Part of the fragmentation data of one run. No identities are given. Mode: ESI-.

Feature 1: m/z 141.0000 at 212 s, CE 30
#m/z	norm. int. (%)
74.207	100
88.779	85
120.387	86
128.505	96
134.359	93

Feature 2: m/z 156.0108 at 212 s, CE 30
#m/z	norm. int. (%)
78.972	2
79.980	3
92.049	49
156.011	100

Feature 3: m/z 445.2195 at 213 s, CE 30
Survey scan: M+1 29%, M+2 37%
#m/z	norm. int. (%)
313.257	44
325.269	24
331.267	100

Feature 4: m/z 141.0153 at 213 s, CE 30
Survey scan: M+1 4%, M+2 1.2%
#m/z	norm. int. (%)
70.453	99
72.745	100
75.959	88
88.853	95
99.819	99

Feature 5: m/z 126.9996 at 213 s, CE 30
#m/z	norm. int. (%)
70.149	85
121.748	100

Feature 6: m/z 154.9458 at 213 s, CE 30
#m/z	norm. int. (%)
128.159	1
154.946	100

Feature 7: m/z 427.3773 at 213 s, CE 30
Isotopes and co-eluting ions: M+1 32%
#m/z	norm. int. (%)
72.991	9
75.007	11
76.003	2
83.876	2
194.938	2
235.121	2
243.034	2
304.209	8
365.379	2
427.378	100

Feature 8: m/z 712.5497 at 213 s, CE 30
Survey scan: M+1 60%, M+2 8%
#m/z	norm. int. (%)
74.023	50
78.957	2
152.994	6
253.215	6
255.232	41
277.219	3
279.232	7
281.247	10
712.554	100

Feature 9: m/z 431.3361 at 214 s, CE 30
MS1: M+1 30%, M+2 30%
#m/z	norm. int. (%)
71.958	63
268.099	65
334.911	77
367.807	70
412.827	100

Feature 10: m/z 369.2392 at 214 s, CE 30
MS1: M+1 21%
#m/z	norm. int. (%)
180.769	49
201.350	100
264.771	52
313.253	51
330.736	50

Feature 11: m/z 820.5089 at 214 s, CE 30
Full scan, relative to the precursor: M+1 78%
#m/z	norm. int. (%)
152.994	7
279.232	100
738.505	34

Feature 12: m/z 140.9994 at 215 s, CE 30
#m/z	norm. int. (%)
77.304	91
88.811	98
109.160	100

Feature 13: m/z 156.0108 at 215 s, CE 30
#m/z	norm. int. (%)
78.972	3
79.980	2
92.049	41
156.011	100

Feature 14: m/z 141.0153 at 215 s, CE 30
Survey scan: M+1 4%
#m/z	norm. int. (%)
74.988	78
97.135	95
112.429	68
122.215	69
141.018	100

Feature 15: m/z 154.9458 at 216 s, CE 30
#m/z	norm. int. (%)
74.213	1
114.360	1
116.259	1
154.946	100

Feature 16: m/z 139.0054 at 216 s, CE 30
#m/z	norm. int. (%)
96.959	100
126.040	4
139.006	34

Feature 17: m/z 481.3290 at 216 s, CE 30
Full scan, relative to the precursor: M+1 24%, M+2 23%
#m/z	norm. int. (%)
146.951	23
294.164	23
391.233	100

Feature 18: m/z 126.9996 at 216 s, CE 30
#m/z	norm. int. (%)
122.327	100

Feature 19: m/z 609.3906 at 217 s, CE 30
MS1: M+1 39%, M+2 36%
#m/z	norm. int. (%)
107.965	97
138.850	94
143.933	100
196.181	93
401.902	96

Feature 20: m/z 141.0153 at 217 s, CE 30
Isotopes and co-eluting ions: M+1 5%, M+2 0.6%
#m/z	norm. int. (%)
83.023	85
116.355	84
130.559	100

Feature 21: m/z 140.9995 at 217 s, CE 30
#m/z	norm. int. (%)
71.527	96
92.992	97
115.422	100

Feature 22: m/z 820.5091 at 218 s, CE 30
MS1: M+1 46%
#m/z	norm. int. (%)
78.958	6
152.994	21
279.232	100
279.266	3
458.265	3
738.507	70

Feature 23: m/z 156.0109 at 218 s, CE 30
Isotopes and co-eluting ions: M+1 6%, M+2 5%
#m/z	norm. int. (%)
78.972	3
79.979	2
92.049	48
156.011	100

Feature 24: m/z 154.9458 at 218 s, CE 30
#m/z	norm. int. (%)
72.992	1
93.002	1
154.946	100

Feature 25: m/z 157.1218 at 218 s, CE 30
#m/z	norm. int. (%)
93.052	6
98.938	16
101.961	3
113.925	55
157.122	100

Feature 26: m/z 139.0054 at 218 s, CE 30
#m/z	norm. int. (%)
82.955	6
90.830	4
96.780	4
96.959	100
102.316	4
139.005	35

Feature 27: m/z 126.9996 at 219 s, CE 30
#m/z	norm. int. (%)
73.203	100
90.340	80
92.076	92

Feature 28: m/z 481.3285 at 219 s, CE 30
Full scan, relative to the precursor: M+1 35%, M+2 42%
#m/z	norm. int. (%)
130.122	20
304.194	34
391.235	100

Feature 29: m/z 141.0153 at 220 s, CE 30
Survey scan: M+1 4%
#m/z	norm. int. (%)
81.387	97
82.045	100
97.634	85
99.974	96

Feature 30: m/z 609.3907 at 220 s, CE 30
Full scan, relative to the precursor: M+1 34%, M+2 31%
#m/z	norm. int. (%)
91.114	70
201.240	100
273.083	56
451.691	71
481.831	75

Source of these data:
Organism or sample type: Homo sapiens
Instrument: Thermo Q Exactive Plus Orbitrap
Material: jejunum lumen supernatant
Method: CSH, negative mode
Time: time point 13
Sample: factor: Time point 13
Project: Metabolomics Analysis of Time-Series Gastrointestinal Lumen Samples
